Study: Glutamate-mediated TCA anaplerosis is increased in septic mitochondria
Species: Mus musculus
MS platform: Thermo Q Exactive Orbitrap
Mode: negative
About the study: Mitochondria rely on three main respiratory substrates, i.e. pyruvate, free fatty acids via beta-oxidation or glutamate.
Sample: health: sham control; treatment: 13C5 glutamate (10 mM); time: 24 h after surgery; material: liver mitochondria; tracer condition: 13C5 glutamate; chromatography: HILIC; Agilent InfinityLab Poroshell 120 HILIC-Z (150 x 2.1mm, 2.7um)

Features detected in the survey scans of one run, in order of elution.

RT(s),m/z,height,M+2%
1971,507.374,3.1e5,-
1972,730.553,3.1e5,-
1973,87.045,3.7e6,-
1974,660.512,8.2e5,-
1974,895.564,6.0e5,-
1974,395.222,3.1e5,-
1974,487.345,2.7e5,-
1975,283.244,3.9e6,2
1975,677.456,2.7e6,14
1975,363.211,1.4e6,27
1975,673.524,1.2e6,9
1975,72.833,1.1e6,-
1975,870.562,8.7e5,20
1975,81.810,7.4e5,-
1975,328.227,7.0e5,-
1975,72.832,6.9e5,-
1975,72.945,4.9e5,-
1975,412.212,3.9e5,-
1975,72.944,3.0e5,-
1975,1029.792,2.9e5,31
1975,229.197,2.1e5,-
1975,325.276,2.2e5,-
1976,846.563,3.5e6,-
1976,659.508,2.0e6,-
1976,773.593,1.6e6,18
1976,894.561,1.0e6,-
1976,491.241,4.1e5,-
1976,863.562,2.6e5,-
1976,327.216,3.0e5,-
1976,731.546,2.2e5,-
1977,387.276,1.2e6,-
1977,864.573,4.4e5,-
1977,655.496,3.2e5,-
1977,343.229,2.3e5,-
1977,867.592,2.9e5,-
1978,661.516,2.3e5,-
1978,425.232,2.0e5,-
1979,357.281,9.8e5,-
1979,487.414,4.3e5,-
1980,527.299,4.7e5,-
